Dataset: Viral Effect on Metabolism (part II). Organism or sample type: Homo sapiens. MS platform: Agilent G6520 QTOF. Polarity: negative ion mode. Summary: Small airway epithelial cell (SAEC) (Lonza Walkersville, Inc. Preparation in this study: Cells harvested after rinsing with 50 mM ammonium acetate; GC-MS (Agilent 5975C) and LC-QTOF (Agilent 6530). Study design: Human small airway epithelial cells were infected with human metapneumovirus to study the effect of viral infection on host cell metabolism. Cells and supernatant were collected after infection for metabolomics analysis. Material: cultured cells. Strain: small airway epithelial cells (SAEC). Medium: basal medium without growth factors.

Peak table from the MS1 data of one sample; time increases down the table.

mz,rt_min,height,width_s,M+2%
210.922,31.17,1.4e3,46,-
156.952,31.17,1.4e3,19,-
194.985,31.17,1.3e3,24,-
475.300,31.17,1.1e3,25,-
347.012,31.18,1.1e3,15,-
480.969,31.22,1.6e3,42,-
434.293,31.22,1.3e3,11,-
325.184,31.25,1.3e3,33,-
235.048,31.25,1.1e3,17,-
266.151,31.30,1.2e3,76,-
119.137,31.30,1.1e3,24,-
261.127,31.32,1.2e3,81,-
196.999,31.33,1.9e3,19,-
449.282,31.33,1.2e3,17,-
345.088,31.35,2.1e3,75,-
352.084,31.37,1.1e3,19,-
473.284,31.38,1.3e3,26,-
434.289,31.40,1.3e3,76,-
134.974,31.43,1.2e3,265,-
263.102,31.47,1.4e3,25,-
195.038,31.47,1.3e3,15,-
347.012,31.47,1.1e3,78,-
326.021,31.50,1.1e3,8,-
366.053,31.53,1.4e3,99,-
304.169,31.55,1.2e3,92,-
263.098,31.55,1.1e3,11,-
277.053,31.58,1.2e3,15,-
307.013,31.60,2.2e3,54,-
365.252,31.60,1.1e3,19,-
276.051,31.62,1.2e3,22,-
459.312,31.63,1.1e3,11,-
286.911,31.67,1.6e3,9,-
449.285,31.67,1.4e3,28,-
194.984,31.68,1.3e3,10,-
336.896,31.68,1.2e3,25,-
367.070,31.68,1.2e3,5,-
248.055,31.70,1.5e3,7,-
365.258,31.70,1.3e3,24,-
156.950,31.73,1.4e3,43,-
235.046,31.73,1.1e3,25,-
116.999,31.75,1.2e3,25,-
263.042,31.78,2.8e3,47,-
254.023,31.78,1.4e3,74,-
195.042,31.78,1.1e3,18,-
250.034,31.78,1.1e3,39,-
327.016,31.80,2.3e3,71,-
344.993,31.80,1.8e3,22,-
287.100,31.80,1.3e3,26,-
263.102,31.82,1.4e3,8,-
277.050,31.85,1.2e3,9,-
459.311,31.87,1.3e3,10,-
210.923,31.88,1.3e3,16,-
390.251,31.88,1.2e3,71,-
195.035,31.90,1.4e3,11,-
352.089,31.92,1.3e3,35,-
194.987,31.92,1.2e3,28,-
473.282,31.92,1.1e3,9,-
276.050,31.93,1.2e3,112,-
196.998,31.97,1.6e3,18,-
235.043,31.97,1.4e3,9,-
473.287,31.97,1.2e3,10,-
176.983,31.97,1.1e3,111,-
248.052,32.00,1.8e3,28,-
459.305,32.02,1.2e3,37,-
475.292,32.03,1.1e3,23,-
261.124,32.05,1.2e3,18,-
287.103,32.05,1.2e3,8,-
117.001,32.05,1.1e3,11,-
344.994,32.07,1.4e3,17,-
365.258,32.07,1.3e3,7,-
286.102,32.08,2.9e3,145,-
388.136,32.08,1.1e3,39,-
418.252,32.08,1.1e3,10,-
391.234,32.12,1.1e3,8,-
237.091,32.13,1.6e3,38,-
210.923,32.17,1.3e3,9,-
369.101,32.18,1.1e3,13,-
287.099,32.22,1.3e3,8,-
341.031,32.23,1.5e3,8,-
287.048,32.23,1.2e3,7,-
365.259,32.25,1.3e3,16,-
694.960,32.27,1.9e3,9,-
407.278,32.27,1.6e3,60,-
423.095,32.28,1.1e3,63,-
694.955,32.30,2.0e3,317,-
316.062,32.32,1.2e3,47,-
192.069,32.35,1.5e3,15,-
204.913,32.37,1.2e3,81,-
287.101,32.45,1.3e3,16,-
248.052,32.47,2.0e3,24,-
365.255,32.47,1.2e3,7,-
344.992,32.48,1.4e3,49,-
407.276,32.53,1.3e3,11,-
263.045,32.57,2.6e3,7,-
383.117,32.57,1.2e3,19,-
129.092,32.57,1.1e3,98,-
261.126,32.58,1.2e3,85,-
210.925,32.58,1.1e3,12,-
269.044,32.60,1.7e3,163,-
315.251,32.60,1.1e3,19,-
494.969,32.63,1.9e3,68,-
287.099,32.67,1.6e3,7,-
365.255,32.67,1.1e3,5,-
235.049,32.67,1.1e3,13,-
448.262,32.70,1.5e3,122,-
194.985,32.72,1.4e3,70,-
191.021,32.72,1.1e3,34,-
291.101,32.73,2.3e3,89,-
196.997,32.73,1.6e3,27,-
383.119,32.75,1.3e3,17,-
434.289,32.75,1.1e3,17,-
418.250,32.75,1.1e3,72,-
257.046,32.77,1.2e3,66,-
423.099,32.77,1.1e3,40,-
459.306,32.78,1.1e3,45,-
269.247,32.83,1.6e3,146,-
325.184,32.87,1.4e3,123,-
461.290,32.87,1.2e3,59,-
195.039,32.88,1.4e3,23,-
235.002,32.88,1.2e3,9,-
261.059,32.90,1.7e3,11,-
316.063,32.90,1.3e3,44,-
301.073,32.90,1.2e3,34,-
196.997,32.95,1.7e3,125,-
397.136,32.95,1.3e3,48,-
254.023,32.95,1.3e3,25,-
287.101,32.97,1.4e3,45,-
366.053,32.98,1.5e3,56,-
287.045,32.98,1.1e3,15,-
473.286,32.98,1.1e3,52,-
210.925,33.00,1.2e3,17,-
263.104,33.02,1.4e3,12,-
258.922,33.02,1.3e3,46,-
372.110,33.02,1.2e3,72,-
352.038,33.07,1.9e3,33,-
347.086,33.08,1.1e3,20,-
271.022,33.10,2.0e3,22,-
265.029,33.10,1.2e3,23,-
475.297,33.10,1.2e3,50,-
237.090,33.13,1.4e3,55,-
269.045,33.13,1.3e3,8,-
112.986,33.13,1.2e3,55,-
248.053,33.18,1.9e3,58,-
494.969,33.20,1.7e3,92,-
194.984,33.20,1.2e3,19,-
116.072,33.20,1.1e3,49,-
248.050,33.23,2.2e3,9,-
352.087,33.27,1.2e3,66,-
254.075,33.30,1.1e3,31,-
195.042,33.33,1.4e3,27,-
235.045,33.33,1.2e3,26,-
325.181,33.38,1.3e3,8,-
388.814,33.38,1.2e3,52,-
473.280,33.38,1.1e3,17,-
271.025,33.40,2.3e3,29,-
115.077,33.43,1.8e3,371,-
352.856,33.45,1.1e3,120,-
129.092,33.47,1.2e3,78,-
145.033,33.48,1.2e3,86,-
383.119,33.52,1.3e3,35,-
347.013,33.52,1.1e3,103,-
372.111,33.53,1.1e3,22,-
365.260,33.55,1.2e3,22,-
138.019,33.55,1.1e3,71,-
344.991,33.58,1.4e3,8,-
418.249,33.58,1.1e3,49,-
316.063,33.60,1.3e3,57,-
311.165,33.62,1.3e3,7,-
210.923,33.62,1.2e3,52,-
263.101,33.63,1.6e3,73,-
369.102,33.63,1.3e3,44,-
461.292,33.65,1.2e3,25,-
291.102,33.67,2.0e3,15,-
255.027,33.68,3.0e3,355,-
156.949,33.68,1.4e3,11,-
250.036,33.72,1.1e3,18,-
307.012,33.75,2.3e3,128,-
480.970,33.77,1.4e3,131,-
271.025,33.78,1.7e3,7,-
397.136,33.80,1.3e3,22,-
230.992,33.83,3.1e3,7,-
248.049,33.83,1.8e3,8,-
311.169,33.83,1.5e3,67,-
269.245,33.85,1.1e3,13,-
397.134,33.87,1.3e3,23,-
286.912,33.90,1.3e3,58,-
195.037,33.90,1.2e3,20,-
235.046,33.90,1.2e3,21,-
276.048,33.92,1.4e3,13,-
271.022,33.93,2.0e3,63,-
119.137,33.93,1.2e3,7,-
423.102,34.00,1.1e3,8,-
307.012,34.02,1.9e3,25,-
194.986,34.03,1.2e3,53,-
230.990,34.07,3.3e3,18,-
277.050,34.07,1.3e3,15,-
276.051,34.10,1.2e3,17,-
383.117,34.10,1.1e3,26,-
407.277,34.17,1.4e3,68,-
365.262,34.17,1.2e3,8,-
